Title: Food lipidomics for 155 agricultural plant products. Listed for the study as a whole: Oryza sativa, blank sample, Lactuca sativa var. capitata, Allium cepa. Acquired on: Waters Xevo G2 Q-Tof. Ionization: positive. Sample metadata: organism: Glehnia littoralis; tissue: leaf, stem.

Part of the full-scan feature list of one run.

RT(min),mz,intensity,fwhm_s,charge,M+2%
9.08,895.8170,4.4e2,10,-,-
9.08,175.1467,4.2e2,17,-,-
9.10,272.2470,4.2e2,14,-,-
9.10,712.5920,3.4e2,8,-,-
9.13,931.8453,1.8e3,6,-,-
9.13,536.4348,1.3e3,11,-,-
9.13,1102.0086,1.0e3,12,-,-
9.13,924.8351,4.8e2,8,-,-
9.13,690.5250,4.2e2,18,-,-
9.13,782.5756,3.2e2,25,-,-
9.15,391.2833,1.7e3,43,-,-
9.15,890.8213,1.3e3,17,-,-
9.15,842.7791,7.0e2,10,-,-
9.15,972.9031,3.7e2,11,-,-
9.15,1094.9150,3.1e2,8,-,-
9.15,917.8505,2.7e2,12,-,-
9.19,1004.8436,2.1e3,12,1,-
9.19,738.7074,2.1e3,17,-,-
9.19,1381.2675,1.8e3,8,-,-
9.19,1021.9090,1.6e3,14,-,-
9.19,891.8226,1.4e3,9,-,-
9.19,1370.2460,1.1e3,15,-,-
9.19,311.2740,1.1e3,13,-,-
9.19,690.5047,8.5e2,21,-,-
9.19,1048.9061,6.3e2,9,-,-
9.19,151.1220,2.8e2,33,-,-
9.22,613.5724,2.2e3,9,-,-
9.22,1264.0679,1.7e3,9,1,-
9.22,1006.8696,1.6e3,10,-,-
9.22,1369.2495,1.3e3,15,1,-
9.22,271.2433,1.3e3,16,-,-
9.22,1410.2973,1.3e3,6,-,-
9.22,966.8459,1.1e3,12,-,-
9.22,919.6374,9.1e2,11,-,-
9.22,1008.8586,6.3e2,15,-,-
9.22,1142.0313,4.2e2,20,-,-
9.25,1109.9258,2.0e3,9,-,-
9.25,852.8024,2.0e3,11,-,-
9.25,1021.8683,1.9e3,17,-,-
9.25,1108.9241,1.5e3,15,-,-
9.25,975.8104,1.5e3,9,-,-
9.25,299.2702,1.4e3,15,-,-
9.25,1355.2307,1.1e3,9,-,-
9.25,1123.9292,9.9e2,7,-,-
9.25,1019.8629,9.5e2,10,-,-
9.25,281.2464,8.9e2,7,-,-
9.25,229.1956,7.3e2,11,-,-
9.25,977.8202,4.1e2,9,-,-
9.25,1244.0532,3.6e2,17,-,-
9.30,1062.8956,1.5e3,13,1,-
9.30,149.0242,9.5e2,45,-,-
9.30,783.5187,7.4e2,13,1,98
9.30,257.2281,6.5e2,16,-,-
9.30,1049.8863,5.4e2,20,-,-
9.30,183.1485,4.9e2,23,-,-
9.30,313.2847,4.5e2,14,-,-
9.33,1376.2172,1.5e3,11,-,-
9.33,1073.9868,9.1e2,7,-,-
9.33,921.8063,8.3e2,10,-,-
9.33,956.8191,6.1e2,8,-,-
9.33,147.1172,3.3e2,9,-,-
9.33,167.0344,3.1e2,30,-,-
9.36,1263.0237,1.4e3,9,-,-
9.36,1377.2371,1.4e3,15,1,-
9.36,870.7983,1.0e3,15,-,-
9.39,735.6855,1.2e3,16,-,-
9.39,708.6665,1.1e3,8,-,-
9.39,947.7936,3.4e2,5,-,-
9.42,736.6858,1.5e3,14,-,-
9.42,945.8616,1.3e3,10,1,-
9.42,546.5131,8.2e2,8,-,-
9.42,1039.9694,6.5e2,13,-,-
9.42,736.7176,6.3e2,14,-,-
9.42,1038.9476,5.6e2,16,-,-
9.42,1060.9323,4.0e2,10,-,-
9.42,750.6572,2.8e2,8,-,-
9.44,872.7950,1.5e3,7,-,-
9.44,871.8250,8.6e2,14,-,-
9.44,921.6361,7.2e2,6,-,-
9.44,427.3856,6.0e2,8,-,-
9.44,706.6503,3.7e2,7,-,-
9.44,984.8582,3.7e2,19,-,-
9.44,125.1044,3.3e2,5,-,-
9.44,766.6303,2.8e2,9,-,-
9.47,946.8848,9.9e2,9,-,-
9.47,752.7404,5.0e2,6,-,-
9.47,991.9325,3.8e2,6,-,-
9.49,1006.8620,1.5e3,6,-,-
9.49,921.6574,9.4e2,4,1,-
9.49,920.6381,3.6e2,5,-,-
9.50,872.8124,1.2e3,10,1,-
9.50,1020.8947,4.3e2,6,-,-
9.50,1079.9656,3.6e2,6,-,-
9.50,1007.8493,1.6e3,2,1,-
9.50,972.8870,7.5e2,6,-,-
9.50,866.8051,5.3e2,8,-,-
9.50,568.5745,3.5e2,3,-,-
9.50,129.1056,2.9e2,9,-,-
9.50,1006.8474,1.3e3,5,-,-
9.50,429.3637,7.6e2,5,-,-
9.50,907.6466,6.7e2,3,-,-
9.50,990.9337,5.6e2,7,-,-
9.50,191.1799,5.0e2,5,-,-
9.50,183.1513,4.3e2,2,-,-
9.50,392.2876,3.5e2,10,-,-
9.50,888.8218,2.9e2,3,-,-
9.50,810.7830,2.6e2,5,-,-
9.52,1193.0212,1.2e3,3,-,-
9.52,690.5174,9.8e2,2,-,-
9.52,546.5030,7.9e2,5,-,-
9.52,982.8854,7.1e2,6,-,-
9.52,1048.9012,6.0e2,4,1,-
9.52,821.8016,5.1e2,3,-,-
9.52,1130.0561,3.4e2,7,-,-
9.52,1078.9805,2.8e2,3,-,-
9.52,922.8159,2.7e2,3,-,-
9.52,139.1174,2.7e2,2,-,-
9.53,708.6896,4.8e2,5,-,-
9.53,128.1056,4.4e2,4,-,-
9.53,562.5414,4.3e2,10,-,-
9.53,983.8626,4.3e2,8,-,-
9.53,114.0914,4.0e2,6,-,-
9.53,874.8223,2.8e2,3,-,-
9.53,709.6796,8.8e2,3,-,-
9.53,861.8251,8.5e2,2,-,-
9.53,832.7906,7.6e2,3,-,-
9.53,909.6418,5.6e2,3,-,-
9.53,997.6841,5.1e2,4,-,-
9.53,203.1796,5.0e2,3,-,-
9.53,880.8197,5.0e2,3,-,-
9.53,747.6372,3.9e2,3,-,-
9.53,999.7052,3.8e2,3,-,-
9.54,545.5047,1.3e3,13,-,-
9.54,847.8264,4.6e2,3,-,-
9.54,171.1501,4.4e2,2,-,-
9.54,900.7953,3.9e2,6,-,-
9.54,1129.0324,2.9e2,5,-,-
9.54,1050.9011,2.8e2,3,-,-
9.54,999.9173,1.3e3,11,-,-
9.54,973.8188,8.4e2,2,-,-
9.54,169.1357,7.0e2,5,-,-
9.54,411.3970,6.7e2,5,-,-
9.54,709.6661,5.2e2,13,-,-
9.54,203.1742,4.3e2,2,-,-
9.54,823.7306,3.9e2,3,-,-
9.54,1264.0539,3.7e2,5,1,-
9.54,982.8636,3.5e2,2,-,-
9.54,918.8348,3.2e2,27,-,-
9.55,1010.9012,1.3e3,5,-,-
9.55,190.9575,8.4e2,11,-,-
9.55,871.7852,5.4e2,2,-,-
9.55,1194.0317,4.1e2,8,-,-
9.55,1050.9304,4.1e2,3,-,-
9.55,1024.8916,3.8e2,9,-,-
9.56,1215.0326,5.5e2,2,-,-
9.56,857.7777,3.6e2,2,-,-
9.56,170.1278,1.0e3,37,-,-
9.56,1214.0069,6.4e2,2,-,-
9.56,1007.8573,5.9e2,2,-,-
9.56,1047.8918,5.3e2,7,-,-
9.56,1219.0515,4.7e2,2,-,-
9.56,1035.8937,4.4e2,3,-,-
9.56,893.5297,4.2e2,4,-,-
9.56,1040.9138,3.0e2,5,-,-
9.56,893.8529,2.7e2,2,-,-
9.56,951.8963,2.6e2,5,-,-
9.56,692.5242,2.6e2,7,-,-
9.57,1011.9039,9.5e2,5,-,-
9.57,188.9582,9.2e2,42,-,-
9.57,1221.0388,8.0e2,4,-,-
9.57,125.1024,7.0e2,4,-,-
9.57,758.5822,5.6e2,8,-,-
9.57,982.8815,4.8e2,3,-,-
9.57,199.1709,4.1e2,5,-,-
9.57,125.1088,4.1e2,4,-,-
9.57,871.5860,3.9e2,2,-,-
9.57,1033.8674,2.9e2,3,-,-
9.57,910.8510,2.0e3,1,1,-
9.57,1009.8995,1.4e3,6,-,-
9.57,1129.0483,5.1e2,2,-,-
9.57,892.8228,3.9e2,3,-,-
9.57,1292.1037,3.4e2,1,-,-
9.58,971.8815,1.3e3,4,1,-
9.58,856.7900,7.7e2,5,-,-
9.58,1039.9432,6.9e2,6,-,-
9.58,279.1552,3.6e2,7,-,-
9.58,882.8177,3.5e2,2,-,-
9.58,931.8644,1.5e3,6,-,-
9.58,690.5111,4.8e2,5,-,-
9.58,973.7957,3.6e2,7,-,-
9.58,613.5640,3.2e2,4,-,-
9.58,861.8366,3.1e2,3,-,-
9.59,392.2890,4.5e2,2,-,-
9.59,1012.9313,3.6e2,3,-,-
9.59,1025.9139,3.5e2,3,-,-
9.59,1220.0532,3.4e2,2,-,-
9.60,183.1468,4.6e2,7,-,-
9.60,1008.9368,4.1e2,7,-,-
9.61,997.8923,2.0e3,6,-,-
9.61,696.6621,1.3e3,7,-,-
9.61,411.4047,9.6e2,10,-,-
9.61,985.9042,9.2e2,5,-,-
9.61,1072.9430,6.2e2,4,1,-
9.61,139.1209,5.9e2,3,-,-
9.61,301.2100,5.8e2,7,-,-
9.61,714.5083,5.1e2,13,-,-
9.61,972.8888,3.7e2,3,-,-
9.63,697.6752,8.5e2,5,-,-
9.63,1047.9310,4.9e2,7,-,-
9.63,1038.8992,4.1e2,16,-,-
9.64,1026.9009,7.5e2,5,-,-
9.64,1048.9259,6.5e2,5,-,-
9.64,1038.7239,5.6e2,15,-,-
9.64,871.5751,5.6e2,14,-,-
9.64,411.3852,4.9e2,10,-,-
9.64,977.7930,4.9e2,6,-,-
9.64,169.1380,3.1e2,8,-,-
9.66,708.6681,1.4e3,5,-,-
9.66,1169.0596,7.3e2,19,1,-
9.66,1130.0338,5.6e2,8,-,-
9.66,953.7934,5.5e2,9,-,-
9.66,1032.9070,3.1e2,11,-,-
9.68,976.8921,8.9e2,4,-,-
9.68,1039.7186,8.5e2,5,1,-
9.68,766.7471,7.2e2,10,-,-
9.68,1018.9267,3.6e2,7,-,-
9.68,962.8685,3.0e2,15,-,-
9.68,338.3379,2.9e2,14,-,-
9.68,191.1775,2.5e2,7,-,-
9.70,887.8356,1.4e3,14,-,-
9.70,1063.9017,1.4e3,7,1,-
9.70,990.9173,1.4e3,7,1,-
9.70,928.8503,1.2e3,12,-,-
9.70,844.7903,1.1e3,8,-,-
9.70,914.8505,8.9e2,9,-,-
9.70,259.2412,5.1e2,10,-,-
9.70,1064.9573,3.1e2,9,-,-
9.73,873.8295,1.7e3,9,-,-
9.73,929.8600,1.4e3,10,-,-
9.73,880.8260,8.8e2,9,1,-
9.73,203.1827,7.2e2,8,-,-
9.73,217.1976,6.8e2,10,-,-
9.73,1111.7451,6.0e2,10,-,-
9.73,992.8595,5.3e2,12,-,-
9.73,188.9602,5.2e2,10,-,-
9.73,301.2183,4.8e2,19,-,-
9.73,914.8835,3.1e2,14,-,-
9.73,1110.7521,3.1e2,10,-,-
9.75,1023.8951,2.1e3,14,1,-
9.75,747.6003,1.9e3,7,1,-
9.75,872.8295,1.5e3,9,-,-
9.75,1062.8719,1.3e3,9,-,-
9.75,149.9338,8.0e2,14,-,-
9.75,908.8400,7.5e2,9,-,-
9.75,203.1754,7.4e2,9,-,-
9.75,874.8180,6.9e2,10,-,-
9.75,915.8192,6.1e2,9,-,-
9.75,271.2394,3.9e2,9,-,-
9.79,991.8958,1.0e3,8,-,-
9.79,859.6946,8.6e2,10,-,-
9.79,862.8324,7.7e2,12,-,-
9.79,1038.9369,6.7e2,12,-,-
9.79,1048.9124,5.7e2,13,1,-
9.79,205.1943,3.3e2,12,-,-
9.81,681.6333,9.6e2,7,-,-
9.81,907.8665,8.2e2,11,-,-
9.81,906.8332,7.2e2,12,-,-
9.81,1040.7143,7.0e2,9,-,-
9.81,882.8349,6.8e2,9,-,-
9.81,977.8891,4.9e2,6,-,-
9.81,1037.7285,3.0e2,6,-,-
9.81,1004.8574,2.7e2,12,-,-
9.83,423.3992,1.2e3,14,1,-
9.83,1013.9452,8.3e2,6,-,-
9.83,199.1653,5.0e2,8,-,-
9.83,905.8043,3.1e2,7,-,-
9.85,926.8791,6.1e2,8,-,-
9.85,1040.9103,5.6e2,11,-,-
9.85,183.1470,3.7e2,10,-,-
9.85,872.5834,3.6e2,8,-,-
9.85,128.1094,3.4e2,7,-,-
9.87,391.2821,1.8e3,9,-,-
9.87,1011.9021,1.7e3,10,-,-
9.87,1222.0486,1.3e3,12,-,-
9.87,1227.0251,6.1e2,8,-,-
9.87,1228.0497,5.1e2,12,-,-
9.87,883.8210,4.1e2,9,-,-
9.87,1367.2810,2.6e2,12,-,-
9.88,952.8629,1.0e3,12,-,-
9.88,846.8233,4.9e2,10,-,-
9.88,884.8503,4.6e2,6,-,-
9.88,942.8369,4.0e2,5,-,-
9.88,986.8907,3.8e2,16,-,-
9.90,989.7094,9.7e2,11,-,-
9.90,870.8031,7.8e2,10,-,-
9.90,975.8746,7.7e2,11,-,-
9.90,937.8304,7.1e2,7,-,-
9.90,968.8605,3.1e2,8,-,-
9.90,780.7616,2.8e2,5,-,-
9.92,973.8959,1.7e3,8,-,-
9.92,1221.0566,1.2e3,8,-,-
9.92,941.8762,1.1e3,10,1,-
9.92,207.1605,7.3e2,11,-,-
9.92,171.1496,5.5e2,9,-,-
9.92,871.8223,5.0e2,6,-,-
9.92,111.0859,4.7e2,10,-,-
9.92,938.8609,4.2e2,24,-,-
9.93,987.7100,8.1e2,11,-,-
9.93,989.9172,4.2e2,10,-,-
9.93,962.8996,2.8e2,8,-,-
9.95,886.8476,1.8e3,7,-,-
9.95,630.5927,1.5e3,7,1,-
9.95,915.8456,5.3e2,9,-,-
9.95,427.3611,3.9e2,7,-,-
9.96,613.5716,1.9e3,8,-,-
9.96,974.8867,1.4e3,9,-,-
9.96,614.5756,1.3e3,7,-,-
9.96,1060.8940,9.5e2,8,1,-
9.96,859.6881,6.6e2,4,-,-
9.96,1000.9086,5.6e2,10,-,-
9.96,188.9630,5.0e2,12,-,-
9.96,865.7613,4.7e2,9,-,-
9.96,1282.0645,4.2e2,10,-,-
9.96,698.6649,4.1e2,5,-,-
9.96,1034.8792,3.6e2,10,-,-
9.96,137.1067,3.2e2,8,-,-
9.96,884.8227,3.0e2,7,-,-
9.96,1002.9183,2.9e2,8,-,-
9.98,863.7637,1.8e3,8,-,-
9.98,879.7372,4.8e2,7,1,-
9.98,1284.0503,3.1e2,8,-,-
9.99,1178.0166,1.0e3,5,1,-
9.99,902.8454,9.6e2,9,-,-
9.99,217.1963,5.1e2,5,-,-
9.99,392.2914,3.9e2,4,-,-
9.99,279.1547,3.0e2,5,-,-
10.01,999.8921,7.7e2,5,-,-
10.01,874.8370,5.7e2,10,-,-
10.01,799.7989,4.9e2,6,-,-
10.01,871.5846,4.3e2,11,-,-
10.01,301.2116,4.1e2,6,-,-
10.01,1219.1077,3.5e2,6,-,-
10.01,285.2508,3.4e2,9,-,-
10.01,872.5706,3.3e2,8,-,-
10.03,847.7938,4.5e2,8,-,-
10.03,894.8436,3.7e2,13,-,-
10.03,1283.0686,3.6e2,9,-,-
10.03,824.7975,3.1e2,4,-,-
10.03,1368.2920,2.7e2,9,-,-
10.04,551.5509,1.4e3,6,1,-
10.04,838.8309,8.7e2,6,-,-
10.04,911.7998,5.3e2,7,-,-
10.04,893.5334,3.9e2,10,-,-
10.04,139.1280,2.8e2,4,-,-
10.06,998.8899,6.9e2,5,-,-
10.06,1061.9241,6.0e2,3,-,-
10.06,1282.0357,6.0e2,5,-,-
10.06,846.8017,5.3e2,6,-,-
10.06,139.1194,4.4e2,6,-,-
10.06,199.1700,4.3e2,3,-,-
10.06,128.1061,4.3e2,12,-,-
10.06,824.8174,3.9e2,4,-,-
10.06,1243.0246,1.1e3,1,-,-
10.06,169.1341,1.0e3,29,-,-
10.06,129.1024,7.0e2,3,-,-
10.06,1034.9059,4.6e2,2,-,-
10.06,429.3738,4.1e2,2,-,-
10.06,766.6614,3.2e2,6,-,-
10.06,839.8456,3.0e2,5,-,-
10.07,690.5042,1.4e3,2,-,-
10.07,149.0231,1.1e3,13,-,-
10.07,899.8503,1.0e3,2,-,-
10.07,911.8598,6.9e2,4,-,-
10.07,920.8626,4.6e2,6,1,-
10.07,1249.0857,4.4e2,6,-,-
10.07,1233.0333,4.1e2,3,-,-
10.07,1219.0544,3.5e2,7,-,-
10.07,156.1381,3.1e2,8,-,-
10.07,1462.2294,3.1e2,2,-,-
10.07,167.0337,3.0e2,27,-,-
10.07,428.3810,2.6e2,10,-,-
10.07,1193.0333,1.1e3,4,-,-
10.07,1000.8407,6.7e2,4,-,-
10.07,1012.9225,6.7e2,3,-,-
10.07,959.8805,6.6e2,6,-,-
10.07,955.9020,5.1e2,4,-,-
10.07,801.7581,3.6e2,6,-,-
10.07,885.6559,3.6e2,3,-,-
10.07,301.2156,2.9e2,3,-,-
10.07,847.8294,2.7e2,2,-,-
10.08,948.8444,8.8e2,4,1,47
10.08,1001.8674,6.9e2,2,-,-
10.08,838.8178,6.3e2,2,-,-
10.08,1194.0088,6.1e2,6,-,-
10.08,1000.8865,6.0e2,5,-,-
10.08,1037.9266,5.6e2,1,-,-
10.08,1005.8214,4.4e2,3,-,-
10.08,913.8589,1.6e3,2,1,-
10.08,997.9126,1.6e3,4,1,-
10.08,910.8417,1.3e3,8,-,-
